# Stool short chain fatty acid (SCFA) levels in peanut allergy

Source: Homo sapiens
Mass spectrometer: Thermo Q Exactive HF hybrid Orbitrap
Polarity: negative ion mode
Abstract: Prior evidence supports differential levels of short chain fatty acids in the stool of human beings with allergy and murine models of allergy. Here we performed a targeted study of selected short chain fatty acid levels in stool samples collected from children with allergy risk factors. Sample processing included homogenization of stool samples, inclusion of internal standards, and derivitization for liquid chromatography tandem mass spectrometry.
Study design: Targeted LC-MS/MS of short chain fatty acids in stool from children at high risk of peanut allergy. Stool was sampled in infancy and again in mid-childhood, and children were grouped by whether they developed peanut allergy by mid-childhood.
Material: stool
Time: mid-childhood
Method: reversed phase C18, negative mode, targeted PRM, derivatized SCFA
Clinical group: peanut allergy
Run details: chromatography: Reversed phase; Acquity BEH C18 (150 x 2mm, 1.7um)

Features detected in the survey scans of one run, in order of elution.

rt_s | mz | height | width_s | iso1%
413 | 325.901 | 1.5e4 | 10 | -
413 | 364.877 | 1.2e4 | 68 | -
413 | 415.985 | 2.9e4 | 4 | -
413 | 447.154 | 2.0e4 | 2 | -
413 | 200.985 | 1.8e4 | 15 | -
413 | 292.987 | 1.6e4 | 3 | -
413 | 469.912 | 1.5e4 | 3 | -
413 | 253.083 | 1.2e4 | 3 | -
413 | 387.148 | 9.3e3 | 16 | -
413 | 331.040 | 3.0e4 | 3 | -
413 | 153.052 | 2.8e4 | 2 | -
413 | 252.074 | 2.7e4 | 4 | -
413 | 383.016 | 2.0e4 | 5 | -
413 | 313.990 | 1.7e4 | 8 | -
413 | 409.998 | 1.6e4 | 3 | -
413 | 330.146 | 1.3e4 | 4 | -
413 | 455.165 | 1.2e4 | 2 | -
413 | 168.948 | 1.1e4 | 6 | -
414 | 339.966 | 3.2e4 | 5 | -
414 | 317.024 | 2.7e4 | 4 | -
414 | 442.894 | 2.2e4 | 70 | -
414 | 297.900 | 2.1e4 | 73 | -
414 | 305.000 | 2.0e4 | 5 | -
414 | 244.947 | 1.8e4 | 13 | -
414 | 289.120 | 1.8e4 | 4 | -
414 | 330.899 | 1.7e4 | 31 | -
414 | 197.081 | 1.5e4 | 35 | -
414 | 313.000 | 1.1e4 | 3 | -
414 | 494.001 | 3.0e4 | 3 | -
414 | 426.209 | 2.7e4 | 2 | -
414 | 436.877 | 2.5e4 | 2 | -
414 | 231.087 | 2.5e4 | 34 | -
414 | 295.028 | 2.4e4 | 5 | -
414 | 277.096 | 2.3e4 | 5 | -
414 | 311.002 | 2.2e4 | 3 | -
414 | 160.914 | 2.0e4 | 6 | -
414 | 345.182 | 1.7e4 | 5 | -
414 | 210.983 | 1.5e4 | 4 | -
414 | 313.029 | 1.2e4 | 4 | -
414 | 183.102 | 1.2e4 | 9 | -
414 | 159.893 | 8.7e3 | 3 | -
415 | 196.946 | 2.5e4 | 2 | -
415 | 288.936 | 2.2e4 | 224 | -
415 | 349.994 | 2.1e4 | 5 | -
415 | 174.997 | 2.1e4 | 7 | -
415 | 349.079 | 2.0e4 | 4 | -
415 | 208.018 | 1.6e4 | 3 | -
415 | 462.186 | 1.5e4 | 3 | -
415 | 197.108 | 1.5e4 | 3 | -
415 | 258.103 | 1.5e4 | 3 | -
415 | 264.934 | 3.2e4 | 246 | -
415 | 293.030 | 2.4e4 | 5 | -
415 | 181.016 | 1.3e4 | 7 | -
415 | 152.045 | 1.2e4 | 3 | -
415 | 165.929 | 1.2e4 | 2 | -
415 | 389.024 | 2.6e4 | 5 | -
415 | 169.091 | 1.9e4 | 4 | -
415 | 160.914 | 1.8e4 | 3 | -
415 | 204.956 | 1.5e4 | 51 | -
415 | 273.918 | 1.5e4 | 4 | -
415 | 156.915 | 1.1e4 | 21 | -
415 | 397.130 | 1.0e4 | 6 | -
415 | 170.870 | 8.9e3 | 25 | -
415 | 211.091 | 2.2e4 | 2 | -
415 | 429.859 | 1.7e4 | 67 | -
416 | 244.985 | 2.3e4 | 36 | -
416 | 460.158 | 1.7e4 | 3 | -
416 | 224.921 | 1.7e4 | 4 | -
416 | 288.953 | 1.7e4 | 11 | -
416 | 320.890 | 1.4e4 | 6 | -
416 | 210.079 | 3.3e4 | 4 | -
416 | 317.892 | 2.0e4 | 36 | -
416 | 180.929 | 1.4e4 | 12 | -
416 | 283.913 | 1.3e4 | 57 | -
416 | 194.946 | 1.1e4 | 13 | -
416 | 285.051 | 1.5e4 | 14 | -
416 | 186.938 | 8.5e3 | 66 | -
416 | 235.991 | 7.0e3 | 2 | -
416 | 352.995 | 2.3e4 | 3 | -
416 | 174.996 | 1.6e4 | 3 | -
416 | 170.984 | 1.5e4 | 8 | -
416 | 284.924 | 1.4e4 | 3 | -
416 | 168.919 | 1.1e4 | 4 | -
416 | 322.893 | 9.8e3 | 2 | -
417 | 420.982 | 2.7e4 | 4 | -
417 | 322.065 | 2.5e4 | 4 | -
417 | 247.923 | 2.1e4 | 67 | -
417 | 325.901 | 1.2e4 | 65 | -
417 | 169.050 | 1.1e4 | 3 | -
417 | 366.930 | 7.6e3 | 19 | -
417 | 218.320 | 1.4e4 | 2 | -
417 | 438.874 | 1.3e4 | 53 | -
417 | 332.937 | 1.3e4 | 3 | -
417 | 245.046 | 1.1e4 | 3 | -
417 | 309.870 | 9.0e3 | 1 | -
417 | 411.854 | 8.6e3 | 8 | -
417 | 283.064 | 7.7e3 | 14 | -
417 | 417.153 | 1.4e4 | 2 | -
417 | 231.123 | 1.2e4 | 12 | -
417 | 188.932 | 9.2e3 | 60 | -
